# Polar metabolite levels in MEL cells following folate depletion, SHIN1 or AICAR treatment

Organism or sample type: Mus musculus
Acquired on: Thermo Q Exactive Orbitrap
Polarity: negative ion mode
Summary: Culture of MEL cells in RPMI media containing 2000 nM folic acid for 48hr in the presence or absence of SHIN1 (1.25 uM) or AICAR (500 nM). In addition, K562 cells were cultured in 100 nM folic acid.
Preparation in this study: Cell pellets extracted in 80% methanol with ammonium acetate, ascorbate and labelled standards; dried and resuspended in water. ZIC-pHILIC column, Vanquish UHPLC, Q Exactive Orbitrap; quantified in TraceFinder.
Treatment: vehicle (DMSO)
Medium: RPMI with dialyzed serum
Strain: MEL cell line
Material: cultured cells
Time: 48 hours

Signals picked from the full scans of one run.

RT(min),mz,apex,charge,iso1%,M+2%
12.74,461.057,1.5e5,1,24,-
12.74,130.998,1.3e5,-,-,-
12.74,255.025,1.0e5,-,-,-
12.78,304.031,8.4e5,1,11,-
12.78,352.045,3.4e5,-,-,-
12.78,260.041,1.8e5,-,-,-
12.78,339.057,8.5e4,-,-,-
12.78,328.031,7.9e4,-,-,-
12.86,300.036,3.9e5,1,12,-
12.86,272.041,2.6e5,1,14,-
12.86,343.042,1.5e5,-,-,-
12.86,135.971,8.6e4,-,-,-
12.86,330.046,8.2e4,-,-,-
12.86,298.020,7.6e4,-,-,-
12.86,191.012,7.4e4,-,-,-
12.86,410.914,7.1e4,-,-,-
12.90,75.009,6.3e5,-,-,-
12.90,337.041,6.2e5,1,13,5
12.90,388.944,4.8e5,1,7,-
12.90,100.985,4.3e5,-,-,-
12.90,258.921,1.2e5,-,-,-
12.90,326.043,7.6e4,-,-,-
12.93,166.054,2.1e5,-,-,-
12.97,143.035,3.0e5,-,-,-
12.97,201.004,1.3e5,-,-,-
12.97,432.071,8.7e4,-,-,-
13.01,259.009,8.6e5,1,10,-
13.01,111.009,6.0e5,-,-,-
13.01,89.024,5.6e5,-,-,-
13.01,189.004,4.2e5,1,7,-
13.01,215.019,2.2e5,1,8,-
13.04,290.051,4.4e5,1,14,-
13.04,243.014,1.0e5,-,-,-
13.09,579.027,5.4e5,1,19,6
13.09,258.025,1.5e5,-,-,-
13.09,276.036,1.2e5,-,-,-
13.09,204.033,8.9e4,-,-,-
13.11,465.093,8.4e5,1,18,4
13.11,350.036,3.5e5,-,-,-
13.11,146.993,2.6e5,-,-,-
13.11,248.023,1.7e5,1,18,-
13.11,200.020,1.1e5,-,-,-
13.11,157.014,8.0e4,-,-,-
13.11,141.019,7.6e4,-,-,-
13.14,361.041,5.9e5,1,12,-
13.14,442.017,3.1e5,1,14,-
13.14,565.933,2.2e5,1,26,15
13.14,272.471,1.7e5,-,-,-
13.14,177.004,1.2e5,-,-,-
13.14,463.986,9.9e4,-,-,-
13.14,196.050,9.2e4,-,-,-
13.14,479.068,8.3e4,-,-,-
13.14,554.947,7.6e4,-,-,-
13.16,207.014,5.9e5,1,7,-
13.16,374.036,2.9e5,1,15,-
13.16,198.988,1.8e5,-,-,-
13.16,423.022,1.8e5,-,-,-
13.16,532.967,1.7e5,2,39,-
13.16,559.930,1.5e5,-,-,-
13.16,388.964,7.4e4,-,-,-
13.21,376.052,9.0e4,-,-,-
13.23,321.046,1.7e5,-,-,-
13.23,316.981,1.3e5,-,-,-
13.26,226.531,1.6e5,2,23,-
13.26,245.030,7.7e4,-,-,-
13.28,231.014,6.7e5,1,9,-
13.28,163.025,2.9e5,-,-,-
13.28,159.030,2.8e5,-,-,-
13.28,475.048,1.6e5,1,17,-
13.28,235.009,1.1e5,-,-,-
13.28,275.040,7.4e4,-,-,-
13.31,332.062,1.0e5,-,-,-
13.36,343.042,5.2e5,1,13,4
13.36,89.024,5.0e5,-,-,-
13.36,337.041,2.6e5,1,13,-
13.36,289.020,2.4e5,1,12,-
13.36,271.057,1.2e5,-,-,-
13.36,132.030,1.0e5,-,-,-
13.36,204.015,9.1e4,-,-,-
13.38,271.009,1.6e5,-,-,-
13.38,162.960,6.9e4,-,-,-
13.41,273.025,4.3e5,1,12,-
13.41,332.026,3.0e5,1,13,-
13.41,275.004,2.4e5,1,12,-
13.41,204.999,1.9e5,-,-,-
13.43,161.009,9.1e5,1,6,-
13.43,153.112,3.0e5,-,-,-
13.43,124.988,1.0e5,-,-,-
13.43,239.003,1.0e5,-,-,-
13.43,336.898,7.3e4,-,-,-
13.43,316.031,7.1e4,-,-,-
13.51,279.053,1.4e5,-,-,-
13.56,350.036,2.2e5,-,-,-
13.56,394.063,8.1e4,-,-,-
13.58,313.031,1.8e5,1,14,-
13.61,189.004,9.5e5,1,7,2
13.61,170.993,2.1e5,1,8,-
13.61,115.999,1.8e5,-,-,-
13.61,292.977,1.5e5,-,-,-
13.61,287.004,1.4e5,-,-,-
13.61,370.955,1.0e5,-,-,-
13.63,142.998,4.8e5,1,6,-
13.63,279.053,2.7e5,-,-,-
13.63,331.042,9.4e4,-,-,-
13.66,114.019,8.0e5,1,4,-
13.66,115.003,7.5e5,1,5,-
13.66,493.088,8.4e4,-,-,-
13.66,142.014,7.6e4,-,-,-
13.66,437.947,7.2e4,-,-,-
13.68,244.993,2.0e5,1,8,-
13.68,431.047,1.3e5,1,16,-
13.68,160.025,7.5e4,-,-,-
13.73,279.053,2.8e5,-,-,-
13.73,140.983,1.6e5,-,-,-
13.80,155.994,7.0e4,-,-,-
13.80,301.050,7.0e4,-,-,-
13.83,251.015,1.6e5,-,-,-
13.83,229.035,1.4e5,-,-,-
13.83,314.015,1.2e5,-,-,-
13.83,202.035,1.0e5,-,-,-
13.85,173.957,1.8e5,1,18,-
13.85,235.078,1.5e5,1,11,-
13.88,164.056,2.0e5,-,-,-
13.88,127.999,1.4e5,-,-,-
13.90,369.198,5.0e5,1,11,-
13.90,89.024,4.6e5,-,-,-
13.90,237.124,1.9e5,-,-,-
13.90,188.020,1.0e5,-,-,-
13.92,195.086,7.2e5,1,7,-
13.92,154.947,4.3e5,-,-,-
13.92,347.216,2.5e5,1,15,-
13.92,156.078,2.2e5,-,-,-
13.92,138.093,2.1e5,-,-,-
13.92,174.102,1.9e5,1,22,-
13.92,293.175,1.9e5,1,22,-
13.92,178.059,1.7e5,-,-,-
13.92,521.327,1.6e5,1,21,-
13.92,174.954,1.3e5,-,-,-
13.92,379.206,1.1e5,-,-,-
13.92,391.180,1.1e5,1,12,-
13.92,229.061,8.8e4,-,-,-
13.92,182.109,8.7e4,-,-,-
13.92,213.084,8.2e4,-,-,-
13.95,232.924,3.2e5,-,-,-
13.95,205.094,9.9e4,-,-,-
13.97,75.009,5.4e5,1,4,-
14.00,479.072,7.9e4,-,-,-
14.02,289.020,2.7e5,1,12,-
14.10,317.015,3.1e5,1,13,-
14.10,301.020,1.4e5,1,15,-
14.12,75.009,5.7e5,-,-,-
14.12,114.019,4.6e5,-,-,-
14.12,279.053,4.5e5,-,-,-
14.12,146.046,3.1e5,-,-,-
14.12,207.014,2.6e5,-,-,-
14.12,170.993,2.1e5,-,-,-
14.12,314.999,1.3e5,-,-,-
14.12,210.972,9.7e4,-,-,-
14.12,228.997,9.4e4,-,-,-
14.12,288.949,8.6e4,-,-,-
14.12,294.993,7.6e4,-,-,-
14.17,116.928,2.3e5,-,-,-
14.17,235.953,2.0e5,-,-,-
14.17,270.025,9.1e4,-,-,-
14.19,272.041,1.1e5,-,-,-
14.22,315.047,1.7e5,1,14,-
14.22,329.015,1.7e5,-,-,-
14.24,273.025,2.6e5,1,11,-
14.24,259.009,1.9e5,1,12,-
14.27,336.057,8.1e4,-,-,-
14.32,279.053,1.5e5,-,-,-
14.34,347.026,3.4e5,1,11,-
14.34,96.977,1.3e5,-,-,-
14.34,255.014,9.5e4,-,-,-
14.37,227.019,9.5e4,-,-,-
14.49,75.009,4.3e5,-,-,-
14.49,96.977,1.3e5,-,-,-
14.52,319.031,4.0e5,1,14,-
14.59,271.009,4.7e5,1,11,-
14.62,75.009,4.4e5,-,-,-
14.62,345.010,2.2e5,1,15,-
14.67,195.906,1.6e5,-,-,-
14.67,333.010,1.1e5,1,13,-
14.69,128.035,4.6e5,-,-,-
14.69,116.928,3.1e5,-,-,-
14.69,272.883,3.1e5,-,-,-
14.69,350.861,6.9e4,-,-,-
14.72,100.985,3.8e5,-,-,-
14.77,89.024,3.6e5,-,-,-
14.77,96.977,1.5e5,-,-,-
14.86,75.009,5.0e5,1,4,-
14.86,89.024,4.3e5,-,-,-
14.86,99.009,3.0e5,1,8,-
14.86,96.977,1.6e5,-,-,-
14.86,112.937,9.9e4,-,-,-
14.86,276.931,7.5e4,-,-,-
14.86,170.997,6.8e4,-,-,-
14.99,100.986,3.6e5,-,-,-
15.04,100.985,3.7e5,-,-,-
15.14,94.993,2.5e5,-,-,-
